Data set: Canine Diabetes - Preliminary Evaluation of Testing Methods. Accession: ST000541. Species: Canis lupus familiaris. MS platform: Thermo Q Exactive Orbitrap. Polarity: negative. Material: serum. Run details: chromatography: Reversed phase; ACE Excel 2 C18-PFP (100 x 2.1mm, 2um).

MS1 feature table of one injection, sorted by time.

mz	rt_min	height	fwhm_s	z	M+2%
604.612	0.68	1.8e5	2	-	-
623.564	0.68	1.8e5	2	-	-
599.599	0.68	1.8e5	2	-	-
541.640	0.68	1.8e5	1	-	-
810.482	0.68	1.7e5	2	-	-
624.561	0.68	1.5e5	1	-	-
634.593	0.68	1.5e5	1	-	-
487.699	0.68	1.4e5	1	-	-
635.590	0.68	1.4e5	2	-	-
594.583	0.68	1.4e5	2	-	-
549.672	0.68	1.2e5	1	-	-
515.679	0.68	1.2e5	2	-	-
589.570	0.68	1.1e5	1	-	-
764.555	0.68	1.0e5	2	-	-
726.548	0.68	9.6e4	1	-	-
806.455	0.68	4.2e5	2	-	-
812.486	0.68	3.3e5	2	-	-
800.463	0.68	2.6e5	2	-	-
400.738	0.68	2.1e5	2	-	-
507.648	0.68	2.1e5	2	-	-
609.629	0.68	1.8e5	2	-	-
744.498	0.68	1.7e5	2	-	-
756.520	0.68	1.6e5	2	-	-
746.492	0.68	1.5e5	2	-	-
662.573	0.68	1.5e5	2	-	-
693.549	0.68	1.4e5	1	-	-
650.529	0.68	1.4e5	1	-	-
691.551	0.68	1.4e5	1	-	-
468.725	0.68	1.4e5	2	-	-
664.566	0.68	1.2e5	2	-	-
583.665	0.68	1.2e5	1	-	-
661.572	0.68	1.2e5	2	-	-
547.653	0.68	1.2e5	1	-	-
592.583	0.68	1.2e5	1	-	-
610.626	0.68	1.2e5	2	-	-
922.364	0.68	1.0e5	1	-	-
715.516	0.68	9.9e4	1	-	-
544.699	0.68	7.3e4	2	-	-
804.455	0.69	6.0e5	2	-	-
574.615	0.69	4.6e5	2	-	-
802.459	0.69	4.5e5	2	-	-
410.721	0.69	3.3e5	2	-	-
478.709	0.69	3.2e5	2	-	-
820.422	0.69	2.7e5	2	-	-
472.675	0.69	2.5e5	2	-	-
516.654	0.69	2.4e5	2	-	-
536.667	0.69	2.2e5	2	-	-
575.635	0.69	2.1e5	2	-	-
816.483	0.69	2.1e5	2	-	-
605.613	0.69	2.0e5	2	-	-
690.535	0.69	2.0e5	2	-	-
683.520	0.69	1.6e5	2	-	-
576.612	0.69	1.4e5	2	-	-
602.615	0.69	1.4e5	1	-	-
681.524	0.69	1.3e5	2	-	-
676.570	0.69	1.3e5	1	-	-
565.606	0.69	1.3e5	2	-	-
749.509	0.69	1.1e5	1	-	-
740.473	0.69	1.0e5	2	-	-
874.433	0.69	9.6e4	1	-	-
667.538	0.69	9.4e4	1	-	-
586.640	0.69	9.0e4	1	-	-
721.530	0.69	8.2e4	2	-	-
628.579	0.69	5.4e5	2	1	87
288.769	0.69	4.1e5	3	-	-
566.627	0.69	3.7e5	2	-	-
508.670	0.69	3.4e5	2	-	-
412.718	0.69	3.3e5	2	-	-
698.565	0.69	2.5e5	2	-	-
658.558	0.69	2.2e5	2	-	-
684.541	0.69	2.2e5	2	-	-
530.634	0.69	2.1e5	2	-	-
244.877	0.69	1.9e5	2	-	-
408.724	0.69	1.9e5	2	-	-
595.584	0.69	1.7e5	2	-	-
546.655	0.69	1.3e5	2	-	-
671.557	0.69	1.3e5	1	-	-
474.672	0.69	1.2e5	1	-	-
643.576	0.69	1.1e5	1	-	-
556.684	0.69	1.0e5	2	-	-
352.762	0.69	5.8e5	2	-	-
172.023	0.69	5.3e5	2	-	-
586.595	0.69	4.5e5	2	-	-
236.845	0.69	4.4e5	2	-	-
598.612	0.69	2.2e5	2	-	-
476.712	0.69	2.1e5	2	-	-
238.842	0.69	1.9e5	2	-	-
279.833	0.69	1.8e5	2	-	-
830.454	0.69	1.7e5	2	-	-
828.458	0.69	1.7e5	2	-	-
517.676	0.69	1.6e5	2	-	-
612.599	0.69	1.5e5	2	-	-
692.549	0.69	1.4e5	2	-	-
524.643	0.69	9.0e4	2	-	-
468.680	0.70	4.4e5	2	-	-
470.677	0.70	4.4e5	2	-	-
302.835	0.70	4.1e5	2	-	-
191.995	0.70	3.7e5	2	-	-
362.791	0.70	3.6e5	2	-	-
350.765	0.70	3.6e5	2	-	-
588.593	0.70	3.4e5	2	-	-
420.750	0.70	3.2e5	2	-	-
596.624	0.70	3.2e5	2	-	-
528.636	0.70	2.9e5	2	-	-
480.707	0.70	2.9e5	2	-	-
360.794	0.70	2.8e5	2	-	-
526.638	0.70	2.7e5	2	-	-
584.644	0.70	2.5e5	2	-	-
538.665	0.70	2.4e5	2	-	-
422.747	0.70	2.1e5	2	-	-
818.424	0.70	2.1e5	2	-	-
364.788	0.70	1.8e5	2	-	-
569.622	0.70	1.8e5	2	-	-
306.830	0.70	1.7e5	2	-	-
418.753	0.70	1.6e5	2	-	-
656.570	0.70	1.6e5	2	-	-
342.779	0.70	1.5e5	2	-	-
604.655	0.70	1.5e5	2	-	-
372.819	0.70	1.5e5	2	-	-
356.757	0.70	1.5e5	2	-	-
754.522	0.70	1.5e5	2	-	-
704.507	0.70	1.4e5	2	-	-
832.446	0.70	1.2e5	2	-	-
534.670	0.70	1.2e5	1	-	-
862.408	0.70	1.1e5	2	-	-
486.740	0.70	1.1e5	1	-	-
836.401	0.70	1.0e5	1	-	-
748.488	0.70	9.5e4	1	-	-
592.630	0.70	8.8e4	2	-	-
230.811	0.70	8.1e4	2	-	-
234.848	0.70	4.5e5	2	-	-
354.759	0.70	4.3e5	2	-	-
304.832	0.70	4.2e5	3	-	-
584.597	0.70	3.3e5	2	-	-
594.626	0.70	2.9e5	2	-	-
822.422	0.70	2.2e5	2	-	-
466.682	0.70	2.2e5	2	-	-
298.798	0.70	1.7e5	2	-	-
199.034	0.70	1.7e5	1	-	-
488.738	0.70	1.6e5	2	-	-
430.778	0.70	1.5e5	2	-	-
606.653	0.70	1.4e5	1	-	-
120.928	0.70	1.4e5	2	-	-
546.696	0.70	1.3e5	2	-	-
644.551	0.70	1.3e5	2	-	-
604.567	0.70	1.0e5	2	-	-
164.909	0.70	5.3e5	3	-	-
161.994	0.70	3.1e5	1	-	-
148.904	0.70	2.6e5	1	-	-
146.906	0.70	2.4e5	1	-	-
346.728	0.70	2.4e5	3	-	-
505.652	0.70	9.3e4	1	-	-
602.569	0.70	9.2e4	1	-	-
477.669	0.70	8.4e4	2	-	-
85.029	0.71	2.9e5	1	-	-
464.642	0.71	1.3e5	1	-	-
226.887	0.71	1.1e5	1	-	-
156.976	0.71	9.7e4	1	-	-
576.565	0.71	6.4e5	2	-	-
578.563	0.71	5.1e5	2	-	-
574.567	0.71	5.0e5	2	-	-
812.392	0.71	4.5e5	2	-	-
460.648	0.71	4.5e5	2	-	-
790.427	0.71	4.2e5	2	-	-
808.395	0.71	3.7e5	1	-	-
649.525	0.71	3.5e5	1	1	-
334.126	0.71	3.3e5	1	-	-
580.560	0.71	3.3e5	2	-	-
814.391	0.71	3.0e5	2	-	-
647.528	0.71	2.8e5	1	-	-
648.529	0.71	2.7e5	1	-	-
74.024	0.71	2.7e5	1	-	-
636.520	0.71	2.3e5	1	-	-
522.600	0.71	2.1e5	1	-	-
852.380	0.71	1.9e5	1	-	-
657.512	0.71	1.7e5	1	-	-
572.572	0.71	1.7e5	2	-	-
656.514	0.71	1.6e5	1	-	-
450.664	0.71	1.4e5	2	-	-
816.390	0.71	1.3e5	1	-	-
163.991	0.71	9.8e4	1	-	-
678.505	0.71	6.3e5	1	-	-
274.792	0.71	6.2e5	3	-	-
498.638	0.71	5.6e5	1	-	-
448.668	0.71	5.6e5	1	-	-
556.597	0.71	5.5e5	1	-	-
518.607	0.71	5.5e5	1	-	-
798.415	0.71	5.5e5	3	-	-
676.508	0.71	5.4e5	1	1	-
224.819	0.71	5.4e5	3	-	-
344.731	0.71	5.4e5	3	-	-
400.692	0.71	4.5e5	1	-	-
680.502	0.71	4.3e5	1	-	-
810.395	0.71	4.2e5	2	-	-
458.651	0.71	4.2e5	2	-	-
622.542	0.71	4.2e5	1	-	-
616.552	0.71	4.1e5	1	-	-
100.004	0.71	3.8e5	1	-	-
566.582	0.71	3.7e5	2	-	-
516.609	0.71	3.7e5	1	-	-
520.604	0.71	3.6e5	1	-	-
134.865	0.71	3.3e5	1	-	-
190.039	0.71	3.2e5	1	-	-
462.645	0.71	3.0e5	2	-	-
736.463	0.71	2.9e5	1	-	-
404.686	0.71	2.8e5	2	-	-
734.466	0.71	2.7e5	1	-	-
674.511	0.71	2.6e5	1	-	-
591.568	0.71	2.6e5	1	-	-
508.623	0.71	2.6e5	1	-	-
694.479	0.71	2.4e5	1	-	-
589.570	0.71	2.4e5	1	-	-
132.868	0.71	2.4e5	2	-	-
738.464	0.71	2.3e5	1	-	-
682.499	0.71	2.0e5	1	-	-
627.535	0.71	1.9e5	1	-	-
398.695	0.71	1.8e5	2	-	-
456.654	0.71	1.5e5	2	-	-
568.580	0.71	1.3e5	1	-	-
332.751	0.72	4.5e5	3	-	-
390.709	0.72	4.5e5	1	-	-
402.689	0.72	4.3e5	2	-	-
228.814	0.72	3.9e5	3	-	-
274.989	0.72	3.2e5	1	-	-
140.873	0.72	3.2e5	2	-	-
196.834	0.72	3.0e5	1	-	-
340.737	0.72	2.7e5	3	-	-
286.843	0.72	2.5e5	1	-	-
170.855	0.72	2.4e5	1	-	-
473.756	0.72	2.2e5	1	-	-
475.753	0.72	1.9e5	1	-	-
312.750	0.72	1.3e5	1	-	-
178.007	0.72	9.6e4	1	-	-
229.012	0.72	6.3e5	3	-	-
126.003	0.72	6.0e5	2	-	-
434.855	0.72	5.8e5	1	-	-
357.838	0.72	5.8e5	1	-	-
552.768	0.72	5.1e5	1	-	-
148.062	0.72	4.9e5	2	-	-
380.890	0.72	4.7e5	1	-	-
176.010	0.72	4.4e5	2	-	-
355.841	0.72	4.1e5	1	-	-
492.814	0.72	4.1e5	1	-	-
612.726	0.72	3.9e5	1	-	-
610.729	0.72	3.8e5	1	-	-
359.836	0.72	3.8e5	1	-	-
415.797	0.72	3.5e5	1	-	-
554.765	0.72	3.4e5	1	-	-
670.684	0.72	3.4e5	1	-	-
338.963	0.72	3.1e5	2	-	-
141.019	0.72	2.9e5	3	-	-
148.944	0.72	2.8e5	2	-	-
556.764	0.72	2.6e5	1	-	-
498.804	0.72	2.6e5	1	-	-
231.009	0.72	2.4e5	1	-	-
413.800	0.72	2.3e5	1	-	-
382.957	0.72	2.2e5	1	-	-
204.906	0.72	1.8e5	1	-	-
271.008	0.72	6.3e5	1	-	-
241.921	0.72	6.2e5	1	-	-
376.896	0.72	5.9e5	1	-	-
332.947	0.72	5.4e5	1	-	-
330.949	0.72	5.0e5	1	-	-
328.966	0.72	4.1e5	1	-	-
264.973	0.72	4.0e5	1	-	-
211.079	0.72	4.0e5	1	-	-
289.021	0.72	3.1e5	1	-	-
417.794	0.72	3.0e5	1	-	-
301.877	0.72	2.9e5	1	-	-
384.954	0.72	2.6e5	1	-	-
231.063	0.72	2.4e5	1	-	-
234.999	0.72	2.3e5	1	-	-
291.019	0.72	2.1e5	1	-	-
111.009	0.72	2.1e5	2	-	-
446.880	0.72	2.0e5	1	-	-
243.918	0.72	2.0e5	1	-	-
304.071	0.72	5.3e5	2	-	-
182.950	0.72	4.8e5	1	-	-
174.017	0.72	2.0e5	1	-	-
400.972	0.72	1.3e5	1	-	-
189.004	0.73	5.4e5	3	-	-
283.001	0.73	4.8e5	1	-	-
157.014	0.73	4.7e5	3	-	-
343.014	0.73	4.1e5	1	-	-
214.710	0.73	3.9e5	3	-	-
142.998	0.73	3.8e5	3	-	-
99.008	0.73	3.5e5	4	-	-
130.999	0.73	3.4e5	2	-	-
160.038	0.73	3.3e5	1	-	-
194.039	0.73	2.7e5	1	-	-
79.956	0.73	2.6e5	2	-	-
146.993	0.73	2.4e5	1	-	-
196.015	0.73	2.4e5	3	-	-
233.024	0.73	2.4e5	2	-	-
398.975	0.73	2.2e5	2	-	-
115.004	0.73	5.7e5	3	-	-
147.030	0.73	5.4e5	3	-	-
71.013	0.73	4.1e5	1	-	-
205.035	0.73	2.9e5	2	-	-
357.103	0.73	1.2e5	1	-	-
219.045	0.73	5.3e5	3	-	-
146.059	0.73	4.5e5	2	-	-
128.035	0.73	3.3e5	4	-	-
166.028	0.73	3.3e5	3	-	-
231.045	0.73	2.7e5	3	-	-
261.076	0.73	2.7e5	1	-	-
157.009	0.73	2.5e5	2	-	-
275.053	0.73	2.1e5	2	-	-
393.081	0.73	2.1e5	1	-	-
205.000	0.73	2.0e5	1	-	-
357.060	0.73	1.2e5	1	-	-
161.009	0.74	5.1e5	3	-	-
207.015	0.74	4.0e5	2	-	-
132.030	0.74	2.9e5	2	-	-
258.044	0.74	1.6e5	1	-	-
130.015	0.74	8.6e4	2	-	-
105.019	0.74	8.0e4	2	-	-
216.694	0.74	5.1e5	2	-	-
298.114	0.74	3.0e5	2	-	-
162.041	0.74	2.3e5	1	-	-
365.090	0.74	5.2e5	1	-	-
167.997	0.74	5.0e5	2	-	-
239.041	0.74	3.8e5	2	-	-
237.025	0.74	3.5e5	2	-	-
219.015	0.74	3.3e5	2	-	-
220.036	0.74	2.6e5	2	-	-
127.004	0.74	2.4e5	2	-	-
230.984	0.74	2.2e5	1	-	-
204.057	0.74	2.1e5	1	-	-
256.966	0.74	1.9e5	1	-	-
187.038	0.75	6.0e5	3	-	-
267.036	0.75	5.9e5	2	-	-
183.007	0.75	5.2e5	3	-	-
547.169	0.75	4.5e5	2	-	-
251.041	0.75	3.5e5	3	-	-
100.016	0.75	3.3e5	3	-	-
409.080	0.75	3.1e5	1	-	-
410.099	0.75	2.4e5	1	-	-
237.063	0.75	2.2e5	2	-	-
403.082	0.75	5.8e5	2	-	-
554.159	0.75	4.0e5	2	-	-
449.030	0.75	3.1e5	1	-	-
150.023	0.75	3.0e5	2	-	-
170.995	0.75	2.0e5	3	-	-
546.173	0.75	1.8e5	1	-	-
306.100	0.75	1.1e5	1	-	-
339.110	0.75	1.1e5	1	-	-
140.002	0.75	1.1e5	1	-	-
425.072	0.75	8.4e4	1	-	-
205.052	0.75	6.3e5	2	-	-
447.032	0.75	3.4e5	1	-	-
130.051	0.75	2.7e5	2	-	-
313.041	0.75	2.5e5	2	-	-
305.055	0.75	2.5e5	2	-	-
136.007	0.75	2.1e5	1	-	-
350.078	0.75	1.9e5	1	-	-
125.991	0.75	1.7e5	2	-	-
119.054	0.75	9.8e4	2	-	-
240.033	0.76	6.1e5	2	-	-
126.922	0.76	3.2e5	3	-	-
140.986	0.76	3.0e5	2	-	-
381.085	0.76	2.7e5	2	-	-
79.957	0.76	2.5e5	1	-	-
249.042	0.76	2.4e5	2	-	-
393.101	0.76	2.0e5	1	-	-
185.004	0.76	1.4e5	3	-	-
152.996	0.76	4.6e5	3	-	-
156.895	0.76	4.3e5	3	-	-
379.068	0.76	3.5e5	2	-	-
288.053	0.76	3.4e5	2	-	-
321.044	0.76	3.0e5	1	-	-
94.980	0.76	2.5e5	2	-	-
274.025	0.76	2.1e5	1	-	-
465.087	0.76	2.0e5	1	-	-
81.978	0.76	1.7e5	2	-	-
146.867	0.76	1.7e5	4	-	-
157.027	0.76	1.5e5	2	-	-
397.080	0.76	1.3e5	1	-	-
242.079	0.76	4.7e5	2	-	-
294.069	0.76	4.4e5	2	-	-
457.101	0.76	3.8e5	2	-	-
114.984	0.76	3.6e5	2	-	-
352.094	0.76	3.0e5	2	-	-
187.019	0.76	2.7e5	3	-	-
293.032	0.76	2.4e5	2	-	-
303.002	0.76	2.1e5	2	-	-
321.063	0.76	2.0e5	2	-	-
337.095	0.76	2.0e5	1	-	-
187.120	0.76	1.8e5	2	-	-
84.951	0.76	1.8e5	2	-	-
297.074	0.77	4.8e5	2	-	-
177.002	0.77	4.5e5	2	-	-
391.101	0.77	3.2e5	2	-	-
265.074	0.77	2.6e5	1	-	-
178.815	0.77	2.4e5	2	-	-
203.984	0.77	2.3e5	1	-	-
262.074	0.77	2.1e5	1	-	-
176.006	0.77	2.0e5	2	-	-
503.143	0.77	1.7e5	1	-	-
252.066	0.77	1.7e5	2	-	-
